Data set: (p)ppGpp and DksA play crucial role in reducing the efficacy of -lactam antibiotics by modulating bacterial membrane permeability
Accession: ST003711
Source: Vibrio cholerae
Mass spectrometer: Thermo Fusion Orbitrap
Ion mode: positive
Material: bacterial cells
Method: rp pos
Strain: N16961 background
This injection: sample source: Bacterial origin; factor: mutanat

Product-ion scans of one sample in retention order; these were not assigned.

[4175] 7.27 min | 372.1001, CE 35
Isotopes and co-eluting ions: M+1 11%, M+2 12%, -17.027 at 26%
mass, Relative intensity
73.0472, 1.000
74.0468, 0.136
74.0505, 0.156
91.0578, 0.982
92.0576, 0.169
268.9804, 0.146
269.9798, 0.168
285.0109, 0.498
286.0109, 0.586
356.0718, 0.650

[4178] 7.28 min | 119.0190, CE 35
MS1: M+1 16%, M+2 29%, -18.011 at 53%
mass, Relative intensity
69.0702, 0.788
91.0547, 1.000
91.0630, 0.731

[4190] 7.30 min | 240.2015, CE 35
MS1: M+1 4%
mass, Relative intensity
64.9087, 0.403
67.8812, 0.447
85.0592, 0.389
97.9589, 0.376
163.8933, 0.432
218.2415, 0.436
240.2027, 1.000

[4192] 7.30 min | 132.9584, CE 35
mass, Relative intensity
60.8963, 0.093
65.0505, 0.093
68.9826, 0.415
73.0651, 0.751
86.9931, 0.860
101.0083, 0.092
105.0038, 1.000
119.0193, 0.346
122.0000, 0.079

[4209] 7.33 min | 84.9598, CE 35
mass, Relative intensity
64.1792, 1.000
66.7405, 0.854
69.0228, 0.843
70.1266, 0.809
72.8844, 0.891

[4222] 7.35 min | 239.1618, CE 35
mass, Relative intensity
56.9363, 0.212
67.9482, 0.192
89.9592, 0.234
239.1629, 1.000

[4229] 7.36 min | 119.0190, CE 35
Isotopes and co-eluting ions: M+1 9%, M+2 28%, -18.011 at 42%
mass, Relative intensity
50.9027, 0.873
51.6987, 0.904
51.8169, 0.938
58.3612, 0.795
61.4864, 0.842
63.4397, 0.788
69.0702, 1.000
74.6033, 0.793
78.4204, 0.793
87.0809, 0.901

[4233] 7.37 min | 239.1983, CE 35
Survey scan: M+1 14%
mass, Relative intensity
91.0547, 0.088
117.8587, 0.070
208.0855, 0.085
228.9281, 0.078
239.1991, 1.000

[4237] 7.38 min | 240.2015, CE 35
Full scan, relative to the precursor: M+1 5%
mass, Relative intensity
53.9624, 0.655
66.0682, 0.547
96.0363, 0.676
101.9160, 0.631
152.1370, 0.660
240.2018, 1.000

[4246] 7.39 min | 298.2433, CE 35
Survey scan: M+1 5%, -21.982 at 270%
mass, Relative intensity
187.9292, 0.095
247.1840, 0.108
271.8458, 0.094
286.7632, 0.091
298.2447, 1.000

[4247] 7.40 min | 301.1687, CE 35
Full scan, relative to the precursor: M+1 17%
mass, Relative intensity
70.9226, 0.323
70.9806, 0.301
84.9599, 1.000
93.1183, 0.292
133.0341, 0.306
301.1701, 0.798

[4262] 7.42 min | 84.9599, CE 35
mass, Relative intensity
50.5644, 0.760
57.0417, 0.779
72.3888, 1.000
74.7849, 0.828

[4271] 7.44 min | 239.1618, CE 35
mass, Relative intensity
147.9428, 0.179
192.1370, 0.182
239.1628, 1.000

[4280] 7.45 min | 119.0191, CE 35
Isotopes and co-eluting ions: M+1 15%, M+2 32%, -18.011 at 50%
mass, Relative intensity
56.0343, 1.000
60.8876, 0.906
60.9048, 0.902
67.9941, 0.827

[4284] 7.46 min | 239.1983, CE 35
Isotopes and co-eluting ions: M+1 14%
mass, Relative intensity
89.8668, 0.070
239.1992, 1.000

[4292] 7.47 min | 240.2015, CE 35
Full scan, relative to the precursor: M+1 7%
mass, Relative intensity
65.6896, 0.379
69.6784, 0.418
72.8517, 0.515
82.2167, 0.459
97.3807, 0.418
120.4392, 0.451
123.8517, 0.453
131.2738, 0.449
240.2023, 1.000

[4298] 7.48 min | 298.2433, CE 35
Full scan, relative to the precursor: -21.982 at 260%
mass, Relative intensity
64.9568, 0.079
102.0770, 0.080
220.0396, 0.081
221.8204, 0.081
260.0555, 0.108
296.0202, 0.078
298.2444, 1.000

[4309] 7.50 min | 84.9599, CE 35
mass, Relative intensity
57.7062, 0.770
59.3856, 0.755
61.6605, 0.850
68.0143, 0.741
70.6539, 1.000
74.8804, 0.782

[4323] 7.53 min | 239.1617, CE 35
mass, Relative intensity
79.0414, 0.309
84.1007, 0.277
138.9862, 0.296
187.0697, 0.338
239.1622, 1.000

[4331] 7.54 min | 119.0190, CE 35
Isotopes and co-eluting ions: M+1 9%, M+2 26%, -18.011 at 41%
mass, Relative intensity
50.1052, 0.748
50.3472, 0.816
51.9199, 0.807
58.4729, 0.783
60.3965, 0.809
69.9213, 0.713
72.6904, 0.973
87.0811, 1.000
115.1599, 0.903

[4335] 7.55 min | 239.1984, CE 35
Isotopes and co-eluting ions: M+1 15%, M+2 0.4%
mass, Relative intensity
131.0398, 0.080
144.8213, 0.075
170.0908, 0.085
239.1990, 1.000

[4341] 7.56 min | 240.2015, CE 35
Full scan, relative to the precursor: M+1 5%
mass, Relative intensity
51.7565, 0.349
54.8456, 0.329
62.5600, 0.359
94.9967, 0.313
173.5337, 0.836
240.2021, 1.000

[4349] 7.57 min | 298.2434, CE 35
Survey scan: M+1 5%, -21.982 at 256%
mass, Relative intensity
52.0625, 0.091
56.9275, 0.091
80.9481, 0.128
133.9521, 0.086
179.1187, 0.086
298.2445, 1.000

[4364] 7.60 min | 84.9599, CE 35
mass, Relative intensity
50.4038, 0.966
51.6483, 0.948
54.3171, 0.960
58.4875, 1.000

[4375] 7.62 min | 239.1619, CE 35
mass, Relative intensity
53.0439, 0.182
74.0515, 0.204
87.0362, 0.172
104.1302, 0.184
125.9102, 0.187
158.0188, 0.165
158.8547, 0.189
215.1162, 0.203
239.1632, 1.000

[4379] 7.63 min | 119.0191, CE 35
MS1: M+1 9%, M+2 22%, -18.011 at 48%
mass, Relative intensity
50.1197, 0.717
58.1643, 0.626
76.6667, 0.743
87.2704, 0.734
91.0546, 1.000
91.6265, 0.674
108.1117, 0.769

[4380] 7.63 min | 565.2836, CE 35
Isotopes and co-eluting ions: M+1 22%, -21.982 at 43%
mass, Relative intensity
77.9386, 0.085
91.0035, 0.075
253.2622, 0.084
326.7779, 0.089
468.2512, 0.086
565.2853, 1.000

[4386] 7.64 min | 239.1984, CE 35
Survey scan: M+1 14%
mass, Relative intensity
61.0020, 0.071
112.9839, 0.072
124.0121, 0.079
183.9473, 0.076
194.1249, 0.071
239.1989, 1.000

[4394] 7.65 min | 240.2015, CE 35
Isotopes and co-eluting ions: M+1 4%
mass, Relative intensity
69.9262, 0.579
80.0401, 0.541
101.8967, 0.489
159.8391, 0.469
240.2023, 1.000

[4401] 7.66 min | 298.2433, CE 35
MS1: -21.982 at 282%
mass, Relative intensity
66.9662, 0.083
96.9140, 0.080
144.8371, 0.089
149.9751, 0.099
149.9921, 0.085
150.0010, 0.117
244.3087, 0.090
298.2444, 1.000

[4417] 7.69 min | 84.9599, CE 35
mass, Relative intensity
55.8522, 0.795
57.4670, 0.802
73.3396, 1.000
77.3577, 0.846
78.6558, 0.847

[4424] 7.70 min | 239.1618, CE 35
mass, Relative intensity
73.0470, 0.173
95.0859, 0.156
98.0900, 0.164
141.9809, 0.168
239.1628, 1.000

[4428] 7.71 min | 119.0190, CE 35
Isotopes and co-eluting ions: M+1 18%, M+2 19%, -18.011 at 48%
mass, Relative intensity
51.7330, 0.782
58.2373, 0.854
69.0703, 1.000
80.9905, 0.871
85.3148, 0.893
98.1836, 0.812

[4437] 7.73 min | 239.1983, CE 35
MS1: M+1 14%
mass, Relative intensity
81.0701, 0.083
91.0578, 0.081
200.1816, 0.080
239.1991, 1.000

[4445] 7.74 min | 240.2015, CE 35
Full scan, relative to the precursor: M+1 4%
mass, Relative intensity
83.8730, 0.724
158.8290, 0.728
218.9279, 0.804
240.2030, 1.000

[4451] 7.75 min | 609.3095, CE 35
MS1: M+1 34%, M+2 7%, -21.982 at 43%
mass, Relative intensity
56.0759, 0.058
80.9483, 0.076
113.0508, 0.051
119.0692, 0.053
122.1064, 0.052
342.0378, 0.054
458.7368, 0.059
490.3783, 0.059
609.3113, 1.000

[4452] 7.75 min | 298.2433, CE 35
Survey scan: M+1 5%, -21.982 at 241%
mass, Relative intensity
82.8919, 0.079
130.9586, 0.089
149.9777, 0.100
149.9944, 0.109
150.0032, 0.091
150.0118, 0.101
263.1831, 0.094
298.2448, 1.000

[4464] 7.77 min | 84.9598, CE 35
mass, Relative intensity
50.0894, 0.829
56.1291, 1.000
58.4511, 0.816
64.4166, 0.949
68.0550, 0.822
68.3672, 0.982
70.3592, 0.857

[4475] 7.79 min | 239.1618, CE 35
mass, Relative intensity
74.8930, 0.159
176.1316, 0.169
239.1625, 1.000

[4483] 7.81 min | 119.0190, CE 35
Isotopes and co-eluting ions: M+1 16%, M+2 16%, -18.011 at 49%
mass, Relative intensity
52.4528, 0.701
56.4616, 0.700
69.0701, 1.000
74.4038, 0.720
81.4525, 0.818
103.1751, 0.739
104.4651, 0.695
110.6906, 0.678
114.9168, 0.683
117.3759, 0.711

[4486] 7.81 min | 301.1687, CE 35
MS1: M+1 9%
mass, Relative intensity
56.9650, 0.306
84.9601, 0.774
119.0495, 0.734
127.0400, 0.301
149.9536, 0.329
149.9791, 0.417
149.9961, 0.335
150.0052, 0.330
276.1221, 0.286
301.1698, 1.000

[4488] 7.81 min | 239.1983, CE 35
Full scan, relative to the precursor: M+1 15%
mass, Relative intensity
70.9680, 0.062
73.0472, 0.078
91.8967, 0.073
111.9230, 0.068
128.1726, 0.063
150.9044, 0.074
215.7877, 0.063
239.1988, 1.000

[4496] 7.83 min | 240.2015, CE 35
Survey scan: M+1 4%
mass, Relative intensity
67.9452, 0.679
162.8967, 0.633
162.9356, 0.628
200.2311, 0.663
205.0215, 0.784
240.2027, 1.000

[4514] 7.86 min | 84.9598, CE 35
mass, Relative intensity
64.5382, 1.000
83.3521, 0.850

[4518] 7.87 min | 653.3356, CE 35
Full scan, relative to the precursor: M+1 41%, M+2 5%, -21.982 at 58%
mass, Relative intensity
80.9482, 0.065
187.8408, 0.062
189.0471, 0.060
197.1802, 0.065
260.2846, 0.066
263.0218, 0.065
473.5127, 0.078
653.3378, 1.000

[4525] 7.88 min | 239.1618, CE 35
mass, Relative intensity
94.9673, 0.138
108.9413, 0.149
121.1015, 0.196
160.1536, 0.159
239.1628, 1.000

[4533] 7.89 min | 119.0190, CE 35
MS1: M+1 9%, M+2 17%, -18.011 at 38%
mass, Relative intensity
54.2026, 0.443
60.3874, 0.423
60.5087, 0.444
65.3934, 0.466
69.8749, 0.479
72.0812, 1.000
90.1542, 0.460
90.9845, 0.433
98.1965, 0.435
103.1868, 0.534

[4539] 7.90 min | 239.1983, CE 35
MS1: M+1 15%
mass, Relative intensity
50.9679, 0.091
91.0582, 0.080
107.0823, 0.072
162.9299, 0.079
181.1962, 0.071
239.1990, 1.000

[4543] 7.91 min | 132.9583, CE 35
mass, Relative intensity
68.9826, 0.726
73.0653, 0.741
76.0642, 0.085
86.9931, 1.000
105.0038, 0.834
119.0195, 0.459

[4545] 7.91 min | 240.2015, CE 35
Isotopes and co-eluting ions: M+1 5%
mass, Relative intensity
72.9924, 0.492
73.9937, 0.538
107.9564, 0.495
122.1512, 0.546
240.2021, 1.000

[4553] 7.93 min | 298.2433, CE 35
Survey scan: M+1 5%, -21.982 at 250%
mass, Relative intensity
51.9596, 0.065
107.9289, 0.083
114.9226, 0.069
139.8956, 0.063
174.7886, 0.071
227.8796, 0.064
231.8844, 0.069
298.2448, 1.000

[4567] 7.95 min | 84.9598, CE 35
mass, Relative intensity
58.3987, 1.000
59.4138, 0.818
74.4104, 0.823
79.9076, 0.805
80.4774, 0.938

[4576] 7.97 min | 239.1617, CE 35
mass, Relative intensity
51.0070, 0.184
73.0471, 0.210
117.0804, 0.196
213.8023, 0.193
239.1625, 1.000

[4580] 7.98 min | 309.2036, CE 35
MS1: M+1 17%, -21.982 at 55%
mass, Relative intensity
80.9481, 0.170
82.9949, 0.075
128.9087, 0.080
224.2226, 0.087
239.7312, 0.083
309.2046, 1.000

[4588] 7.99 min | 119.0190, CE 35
mass, Relative intensity
72.0812, 0.871
84.9280, 0.966
90.8870, 1.000
91.0546, 0.953

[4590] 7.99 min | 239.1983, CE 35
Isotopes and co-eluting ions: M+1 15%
mass, Relative intensity
51.9041, 0.071
65.0902, 0.060
71.0355, 0.064
81.0703, 0.072
131.1615, 0.068
131.1675, 0.077
239.1990, 1.000

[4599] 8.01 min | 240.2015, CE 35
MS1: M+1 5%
mass, Relative intensity
61.9465, 0.512
70.9273, 0.460
111.9791, 0.474
124.0234, 0.556
152.9552, 0.448
182.0136, 0.470
240.2019, 1.000

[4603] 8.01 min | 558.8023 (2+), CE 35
mass, Relative intensity
86.0969, 1.000
166.2480, 0.159
173.5461, 0.261
215.1395, 0.477
243.1351, 0.306
262.0222, 0.155
345.2150, 0.391
418.9630, 0.157
573.3303, 0.185
979.0853, 0.158

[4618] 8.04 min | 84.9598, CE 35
mass, Relative intensity
53.8280, 1.000
74.7132, 0.924

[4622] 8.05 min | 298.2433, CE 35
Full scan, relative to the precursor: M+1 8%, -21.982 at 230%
mass, Relative intensity
111.9688, 0.063
149.9808, 0.092
149.9902, 0.085
149.9990, 0.071
150.0072, 0.089
298.2447, 1.000
